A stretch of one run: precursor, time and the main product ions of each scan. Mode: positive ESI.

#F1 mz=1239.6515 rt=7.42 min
1239.6537 ... 999, 1237.6738 ... 235, 1119.6116 ... 182, 1179.6146 ... 127, 1235.6979 ... 107
1236.6860 ... 101, 1059.6080 ... 100, 1180.6335 ... 96, 939.5477 ... 92, 879.5280 ... 77
1000.5793 ... 76, 293.2285 ... 64, 1236.7897 ... 63, 171.1163 ... 58

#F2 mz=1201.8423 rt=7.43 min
1201.8412 ... 999, 219.1161 ... 120, 1081.6008 ... 120, 89.0578 ... 116, 1140.6812 ... 115
1141.6180 ... 110, 1199.6669 ... 106, 147.1170 ... 103, 159.1204 ... 90, 229.1923 ... 84
1198.6399 ... 81, 440.2653 ... 80, 175.1115 ... 77, 131.0858 ... 76

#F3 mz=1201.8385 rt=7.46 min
1201.8384 ... 999, 1141.6180 ... 160, 1142.6185 ... 120, 1197.8728 ... 107, 175.1305 ... 105
601.4288 ... 74, 1199.6780 ... 74, 171.1181 ... 72, 1144.6041 ... 70, 261.1869 ... 69
133.1010 ... 67, 319.2463 ... 65, 501.3247 ... 65, 197.1286 ... 63

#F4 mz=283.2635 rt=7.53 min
283.2625 ... 999, 85.1032 ... 36, 242.2483 ... 33, 139.1145 ... 31, 84.0823 ... 25
175.0764 ... 22, 279.7474 ... 22, 125.1281 ... 21, 89.0594 ... 19, 135.1145 ... 17
95.0490 ... 16, 210.9067 ... 15, 240.2608 ... 13, 209.1920 ... 13

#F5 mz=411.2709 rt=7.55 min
411.2693 ... 999, 333.2276 ... 95, 217.1974 ... 92, 233.1421 ... 89, 351.6933 ... 89
109.1004 ... 83, 394.3653 ... 80, 352.2028 ... 74, 289.2845 ... 71, 205.1960 ... 68
249.1660 ... 68, 83.0869 ... 65, 191.1794 ... 65, 273.2242 ... 65

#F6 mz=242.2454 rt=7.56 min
85.1009 ... 999, 134.0636 ... 494, 139.1787 ... 456, 152.8993 ... 382, 130.0726 ... 370
199.8719 ... 370, 98.0818 ... 308, 167.0800 ... 247

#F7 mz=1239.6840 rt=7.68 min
1237.6710 ... 999, 1179.6251 ... 383, 1180.6268 ... 249, 1235.6783 ... 229, 117.0923 ... 222
1060.5824 ... 218, 1236.6903 ... 211, 1177.6387 ... 202, 133.0840 ... 198, 1119.6116 ... 198
937.5629 ... 196, 185.1321 ... 194, 175.1432 ... 180, 1237.8849 ... 178

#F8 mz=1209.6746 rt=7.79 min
1209.6794 ... 999, 1207.7222 ... 246, 1206.6908 ... 210, 1205.7179 ... 165, 1090.6522 ... 101
133.0879 ... 95, 185.1290 ... 92, 1150.6381 ... 89, 1176.5900 ... 88, 1029.6129 ... 84
1087.6285 ... 73, 1149.6571 ... 72, 1154.6066 ... 71, 910.5760 ... 64

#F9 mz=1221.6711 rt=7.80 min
1221.6653 ... 999, 187.1461 ... 300, 1218.7271 ... 259, 1219.6466 ... 259, 89.0604 ... 207
135.1157 ... 191, 1102.6453 ... 188, 1128.5449 ... 185, 188.1576 ... 175, 1159.5917 ... 169
1217.8561 ... 169, 271.2053 ... 166, 401.3182 ... 166, 1218.6023 ... 166

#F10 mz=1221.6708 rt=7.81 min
1221.6763 ... 999, 89.0602 ... 319, 197.1350 ... 319, 171.1177 ... 297, 1161.6610 ... 265
131.0864 ... 253, 1160.6494 ... 253, 1158.6691 ... 240, 1218.6333 ... 240, 177.1125 ... 237
161.1364 ... 225, 151.1458 ... 215, 200.1551 ... 215, 1217.5939 ... 215

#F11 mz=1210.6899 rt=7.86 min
1210.6843 ... 999, 1207.6975 ... 668, 1149.6615 ... 357, 1089.6411 ... 305, 1208.7208 ... 296
1090.6389 ... 209, 133.0831 ... 147, 1150.6515 ... 147, 1209.1058 ... 129, 969.6109 ... 126
159.1145 ... 116, 849.5457 ... 115, 1088.6639 ... 113, 1091.0295 ... 112

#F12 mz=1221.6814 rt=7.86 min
1221.6847 ... 999, 177.1113 ... 268, 1218.5916 ... 220, 1163.6543 ... 200, 1219.6737 ... 179
1161.6458 ... 173, 213.1562 ... 170, 195.1169 ... 168, 1162.6577 ... 168, 1218.6411 ... 159
1217.6010 ... 157, 1101.6372 ... 154, 143.0847 ... 152, 1218.8199 ... 148

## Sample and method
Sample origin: Homo sapiens
Acquired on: maXis
Study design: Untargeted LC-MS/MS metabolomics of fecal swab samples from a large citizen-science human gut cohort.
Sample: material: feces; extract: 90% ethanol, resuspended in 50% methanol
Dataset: AmericanGut3K dataset
Keywords: Fecal
